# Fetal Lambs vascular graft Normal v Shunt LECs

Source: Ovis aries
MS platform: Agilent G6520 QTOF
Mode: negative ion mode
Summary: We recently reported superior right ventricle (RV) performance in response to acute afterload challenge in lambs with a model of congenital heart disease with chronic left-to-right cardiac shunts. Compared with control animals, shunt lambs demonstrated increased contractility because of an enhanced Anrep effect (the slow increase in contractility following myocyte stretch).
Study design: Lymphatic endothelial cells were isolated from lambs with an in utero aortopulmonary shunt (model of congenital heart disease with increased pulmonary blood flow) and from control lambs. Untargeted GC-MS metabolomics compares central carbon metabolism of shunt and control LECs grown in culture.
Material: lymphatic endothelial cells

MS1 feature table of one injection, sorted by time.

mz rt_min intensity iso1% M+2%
1024.136 6.18 2.8e3 - -
902.402 6.18 2.5e3 - -
496.763 6.18 2.4e3 - -
332.729 6.18 2.1e3 - -
1082.167 6.18 1.7e3 - -
762.359 6.18 1.7e3 - -
179.014 6.18 1.6e3 - -
968.876 6.18 1.5e3 - -
1059.105 6.20 3.0e3 - -
1010.892 6.20 2.8e3 - -
1113.094 6.20 2.0e3 - -
1033.848 6.20 1.9e3 - -
978.850 6.20 1.7e3 - -
136.877 6.20 1.6e3 - -
672.603 6.20 1.5e3 - -
705.992 6.22 5.8e3 - -
914.334 6.22 5.5e3 37 -
793.437 6.22 4.9e3 - -
797.421 6.22 3.6e3 - -
1116.198 6.22 3.5e3 - -
943.325 6.22 2.2e3 - -
886.355 6.22 2.2e3 - -
999.281 6.23 4.6e3 - -
1024.271 6.23 3.0e3 47 -
243.954 6.23 2.3e3 - -
178.051 6.23 1.6e3 - -
820.459 6.23 1.6e3 - -
1058.236 6.27 3.5e3 - -
768.439 6.27 2.9e3 - -
939.329 6.27 2.8e3 - -
320.858 6.27 1.9e3 - -
400.794 6.27 1.7e3 - -
995.340 6.27 1.5e3 - -
674.515 6.28 5.7e3 - -
735.469 6.28 4.3e3 - -
764.445 6.28 4.1e3 - -
1056.249 6.28 3.1e3 - -
1149.165 6.28 2.3e3 - -
324.846 6.28 1.9e3 - -
1091.206 6.28 1.8e3 - -
252.902 6.28 1.8e3 - -
438.848 6.28 1.8e3 - -
1088.212 6.30 5.9e3 - -
677.507 6.30 4.7e3 - -
382.720 6.30 4.4e3 - -
881.375 6.30 4.1e3 - -
682.499 6.30 4.0e3 - -
1115.211 6.30 3.3e3 - -
938.325 6.30 1.8e3 - -
853.381 6.32 4.9e3 - -
848.386 6.32 1.7e3 - -
474.832 6.32 1.6e3 - -
624.539 6.33 4.0e3 - -
617.550 6.33 2.3e3 - -
1119.206 6.33 1.9e3 - -
1176.176 6.33 1.8e3 - -
762.447 6.33 1.7e3 - -
733.466 6.33 1.7e3 - -
984.988 6.33 1.5e3 - -
318.940 6.35 2.0e3 - -
130.042 6.35 1.8e3 - -
652.523 6.35 1.5e3 - -
566.581 6.37 5.9e3 - -
508.623 6.37 3.4e3 - -
866.005 6.37 2.8e3 - -
1113.247 6.37 1.9e3 - -
733.547 6.37 1.7e3 - -
788.442 6.37 1.7e3 - -
256.898 6.37 1.6e3 - -
477.790 6.37 1.5e3 - -
382.805 6.37 1.5e3 - -
155.065 6.38 1.7e3 - -
795.426 6.40 5.4e3 - -
646.533 6.40 3.1e3 - -
1175.154 6.40 2.0e3 - -
1140.308 6.40 1.9e3 - -
152.948 6.40 1.8e3 - -
737.463 6.42 4.6e3 - -
909.356 6.42 2.6e3 - -
978.978 6.42 2.1e3 - -
976.287 6.42 1.9e3 - -
1172.185 6.42 1.5e3 - -
242.081 6.43 1.7e3 - -
705.489 6.43 1.6e3 - -
1055.263 6.45 2.0e3 - -
732.470 6.47 3.2e3 - -
675.513 6.47 2.2e3 - -
217.083 6.47 2.2e3 - -
210.958 6.48 3.1e3 - -
1177.155 6.48 1.6e3 - -
325.186 6.52 2.0e3 - -
270.973 6.52 1.8e3 - -
1016.985 6.52 1.7e3 - -
820.484 6.52 1.5e3 - -
821.419 6.53 2.6e3 - -
769.436 6.53 1.6e3 - -
201.034 6.55 2.6e3 - -
858.372 6.55 2.4e3 - -
857.373 6.55 1.8e3 - -
244.966 6.55 1.5e3 - -
806.988 6.57 4.4e3 25 -
219.106 6.57 1.9e3 - -
320.934 6.57 1.8e3 - -
1113.236 6.57 1.8e3 - -
995.342 6.57 1.7e3 - -
879.412 6.57 1.6e3 - -
681.499 6.58 2.1e3 - -
274.792 6.60 3.0e3 - -
190.910 6.60 2.7e3 - -
89.025 6.60 2.2e3 - -
252.902 6.60 2.0e3 - -
1003.273 6.60 1.7e3 - -
1146.171 6.62 5.7e3 - -
647.531 6.62 4.0e3 - -
732.481 6.62 3.7e3 - -
1034.243 6.62 2.3e3 - -
1119.197 6.62 2.3e3 - -
706.488 6.62 2.1e3 - -
212.955 6.62 1.8e3 - -
292.072 6.62 1.5e3 - -
765.445 6.63 4.8e3 - -
1031.249 6.63 2.9e3 - -
260.979 6.63 2.1e3 - -
1054.280 6.63 1.5e3 - -
908.500 6.65 2.1e3 - -
214.836 6.65 1.9e3 - -
243.956 6.65 1.7e3 - -
1015.983 6.67 5.0e3 - -
1031.978 6.67 3.4e3 - -
121.042 6.67 2.2e3 - -
996.309 6.67 2.0e3 - -
240.969 6.68 3.2e3 - -
1027.263 6.70 3.4e3 - -
997.289 6.70 3.2e3 - -
788.596 6.70 1.7e3 - -
621.544 6.72 2.6e3 - -
1086.220 6.73 5.9e3 - -
648.527 6.73 4.9e3 - -
851.390 6.73 3.8e3 - -
941.321 6.73 3.7e3 - -
822.404 6.73 3.7e3 - -
732.483 6.73 3.5e3 - -
1059.238 6.73 3.5e3 - -
821.407 6.73 2.6e3 - -
1114.226 6.73 2.1e3 - -
450.664 6.73 2.0e3 - -
589.570 6.73 1.9e3 - -
1176.160 6.73 1.9e3 - -
821.478 6.73 1.8e3 - -
390.711 6.73 1.7e3 - -
130.043 6.73 1.6e3 - -
907.408 6.73 1.5e3 - -
181.966 6.75 2.6e3 - -
1171.216 6.75 1.7e3 - -
848.390 6.75 1.5e3 - -
1011.027 6.77 5.0e3 24 -
763.447 6.77 3.1e3 - -
1053.313 6.77 1.5e3 - -
739.460 6.78 2.5e3 - -
590.569 6.80 2.3e3 - -
915.333 6.80 2.2e3 - -
733.470 6.80 1.9e3 - -
591.567 6.80 1.9e3 - -
378.892 6.80 1.9e3 - -
1142.322 6.80 1.8e3 - -
968.817 6.80 1.7e3 - -
881.366 6.82 4.5e3 - -
1142.196 6.82 2.8e3 - -
332.751 6.82 2.2e3 - -
908.491 6.82 2.0e3 - -
820.451 6.82 1.6e3 - -
1172.187 6.82 1.6e3 - -
647.615 6.82 1.6e3 - -
881.447 6.85 2.7e3 - -
885.449 6.85 2.0e3 - -
324.845 6.87 1.5e3 - -
882.361 6.88 5.2e3 - -
997.013 6.88 2.2e3 - -
626.537 6.88 1.5e3 - -
1026.262 6.90 5.6e3 - -
1029.255 6.90 3.7e3 - -
262.974 6.90 1.7e3 - -
390.711 6.90 1.7e3 - -
824.402 6.92 5.2e3 - -
679.504 6.92 4.0e3 - -
1147.167 6.92 3.6e3 - -
908.503 6.92 1.9e3 - -
732.473 6.93 3.5e3 - -
1082.320 6.93 1.9e3 - -
788.445 6.93 1.9e3 - -
390.706 6.93 1.7e3 - -
1061.223 6.93 1.6e3 - -
1025.282 6.93 1.6e3 - -
967.306 6.95 3.4e3 - -
568.577 6.95 1.9e3 - -
390.827 6.95 1.6e3 - -
913.336 6.97 3.8e3 - -
1177.171 6.97 1.5e3 - -
180.067 6.97 1.5e3 - -
966.822 6.97 1.5e3 - -
967.309 6.98 3.3e3 - -
675.510 6.98 2.2e3 - -
962.469 6.98 1.6e3 - -
388.827 6.98 1.5e3 - -
1054.291 6.98 1.5e3 - -
767.443 7.00 4.2e3 - -
1174.163 7.00 2.1e3 - -
320.935 7.00 1.8e3 - -
974.289 7.02 4.0e3 - -
1176.177 7.02 1.5e3 - -
996.309 7.03 1.9e3 - -
866.998 7.03 1.5e3 - -
1111.277 7.03 1.5e3 - -
883.372 7.05 4.4e3 - -
916.331 7.05 2.7e3 - -
1056.256 7.05 2.7e3 - -
707.486 7.05 2.2e3 - -
938.336 7.05 2.0e3 - -
969.000 7.05 1.9e3 - -
879.414 7.05 1.9e3 - -
256.237 7.05 1.5e3 - -
1148.167 7.07 4.0e3 - -
883.445 7.07 2.9e3 - -
1142.205 7.07 2.7e3 - -
1036.051 7.07 1.5e3 - -
1150.163 7.08 2.2e3 - -
788.457 7.10 1.5e3 - -
911.342 7.12 4.7e3 - -
282.252 7.13 2.1e3 - -
820.469 7.13 1.9e3 - -
1112.258 7.13 1.7e3 - -
1177.158 7.13 1.7e3 - -
217.082 7.13 1.6e3 - -
143.107 7.13 1.6e3 - -
1198.213 7.13 1.5e3 - -
1087.215 7.15 4.4e3 - -
1055.270 7.15 2.1e3 - -
823.407 7.17 5.1e3 - -
96.922 7.17 5.1e3 - -
943.319 7.17 2.6e3 - -
879.407 7.17 2.0e3 - -
1112.247 7.17 1.6e3 - -
325.186 7.18 2.4e3 - -
1119.199 7.18 2.3e3 - -
252.902 7.18 1.9e3 - -
705.487 7.18 1.6e3 - -
908.357 7.20 3.5e3 - -
1089.210 7.20 3.2e3 - -
619.548 7.22 3.7e3 - -
1114.219 7.22 2.6e3 - -
821.483 7.22 1.7e3 - -
884.357 7.23 4.2e3 68 -
998.286 7.23 4.0e3 - -
675.512 7.23 2.4e3 - -
1001.275 7.25 3.5e3 - -
881.445 7.25 3.0e3 - -
1082.331 7.25 2.0e3 - -
157.123 7.25 1.8e3 - -
137.038 7.25 1.6e3 - -
276.951 7.25 1.5e3 - -
1025.295 7.25 1.5e3 - -
855.377 7.27 4.0e3 - -
827.397 7.27 2.6e3 59 -
944.314 7.27 2.0e3 59 -
848.387 7.28 1.7e3 - -
1084.251 7.32 3.6e3 - -
1057.244 7.32 3.6e3 - -
973.292 7.32 2.8e3 - -
147.064 7.32 1.6e3 - -
1144.183 7.33 5.2e3 - -
681.501 7.33 1.7e3 - -
1082.317 7.35 1.9e3 - -
1003.274 7.35 1.7e3 - -
649.620 7.35 1.6e3 - -
1140.318 7.37 2.2e3 - -
996.311 7.37 2.1e3 - -
1118.190 7.38 3.0e3 - -
120.039 7.38 2.4e3 - -
291.200 7.38 2.1e3 - -
378.893 7.38 2.0e3 - -
799.418 7.38 1.6e3 - -
650.524 7.40 4.2e3 - -
1085.238 7.40 2.9e3 - -
1054.289 7.40 1.7e3 - -
1177.169 7.40 1.6e3 - -
821.407 7.42 2.8e3 - -
733.545 7.42 1.9e3 - -
1053.309 7.42 1.5e3 - -
388.712 7.43 5.4e3 - -
1117.203 7.45 3.7e3 - -
651.524 7.45 2.9e3 - -
1140.308 7.45 2.1e3 - -
1142.319 7.45 2.1e3 - -
769.438 7.45 1.9e3 - -
262.976 7.45 1.7e3 - -
802.409 7.48 2.3e3 - -
1083.275 7.48 2.1e3 - -
1061.233 7.48 2.0e3 - -
1022.389 7.48 1.5e3 - -
1176.167 7.50 1.9e3 - -
325.188 7.50 1.9e3 - -
1090.207 7.52 3.6e3 - -
909.344 7.52 2.5e3 - -
1177.150 7.52 1.8e3 - -
883.370 7.53 4.5e3 - -
821.447 7.53 2.1e3 - -
1120.191 7.57 1.8e3 - -
1175.161 7.58 2.5e3 - -
684.496 7.58 1.6e3 - -
732.471 7.60 3.4e3 - -
649.620 7.60 1.5e3 - -
997.294 7.62 3.0e3 - -
256.898 7.62 1.7e3 - -
938.338 7.62 1.6e3 - -
135.030 7.63 5.6e3 - -
856.374 7.63 4.8e3 41 -
825.401 7.63 4.8e3 80 -
1062.227 7.63 1.5e3 - -
1024.420 7.65 1.5e3 - -
1115.218 7.67 3.3e3 - -
325.185 7.67 2.4e3 - -
1149.165 7.67 2.0e3 - -
708.484 7.67 1.9e3 - -
270.970 7.67 1.5e3 - -
709.482 7.67 1.5e3 - -
240.970 7.68 2.5e3 - -
732.482 7.70 3.0e3 - -
1177.166 7.70 1.8e3 69 -
1172.191 7.70 1.5e3 - -
1005.987 7.70 1.5e3 - -
1143.189 7.72 3.0e3 - -
997.305 7.72 2.7e3 - -
820.466 7.72 2.0e3 - -
1055.282 7.72 2.0e3 - -
652.522 7.72 1.7e3 - -
1025.291 7.72 1.6e3 - -
388.828 7.72 1.6e3 - -
498.803 7.73 1.7e3 - -
318.938 7.75 2.1e3 - -
821.480 7.75 2.0e3 - -
706.490 7.75 2.0e3 - -
152.947 7.75 1.6e3 - -
212.954 7.75 1.5e3 - -
1082.321 7.77 2.1e3 - -
647.617 7.77 1.6e3 - -
305.217 7.78 2.1e3 - -
1142.323 7.78 1.9e3 - -
1142.198 7.80 2.6e3 - -
283.264 7.82 4.1e3 - -
1199.202 7.82 1.5e3 - -
940.322 7.83 3.5e3 - -
252.903 7.83 1.9e3 - -
883.358 7.85 4.8e3 - -
820.468 7.85 1.9e3 - -
681.499 7.85 1.7e3 - -
147.064 7.87 1.6e3 - -
885.447 7.88 2.3e3 - -
964.430 7.88 1.8e3 - -
881.362 7.90 4.5e3 - -
1057.250 7.90 3.3e3 - -
291.200 7.90 1.9e3 - -
755.985 7.92 2.2e3 - -
376.899 7.93 1.8e3 - -
733.463 7.93 1.5e3 - -
276.948 7.93 1.5e3 - -
1083.271 7.95 2.0e3 - -
550.778 7.95 1.6e3 - -
1022.397 7.95 1.5e3 - -
967.317 7.97 3.2e3 - -
498.807 7.98 1.8e3 - -
938.350 7.98 1.6e3 - -
1025.289 7.98 1.5e3 - -
390.824 7.98 1.5e3 - -
1145.174 8.02 4.1e3 - -
256.898 8.02 1.6e3 - -
1085.236 8.03 3.0e3 - -
882.997 8.05 2.5e3 - -
1175.167 8.05 2.2e3 - -
969.301 8.07 4.6e3 - -
997.300 8.07 2.8e3 - -
390.710 8.07 1.7e3 - -
849.452 8.08 1.5e3 - -
784.600 8.10 1.7e3 - -
879.419 8.12 2.1e3 - -
857.374 8.12 1.5e3 - -
732.470 8.13 3.5e3 - -
907.426 8.13 1.6e3 - -
883.358 8.15 4.3e3 - -
614.556 8.15 2.6e3 - -
1141.238 8.15 1.7e3 - -
645.530 8.15 1.5e3 - -
788.433 8.17 1.9e3 - -
1055.295 8.17 1.9e3 - -
1177.166 8.17 1.5e3 - -
1174.167 8.18 2.1e3 - -
130.041 8.18 1.7e3 - -
965.375 8.18 1.6e3 - -
1025.303 8.18 1.5e3 - -
709.488 8.18 1.5e3 - -
789.473 8.20 3.2e3 - -
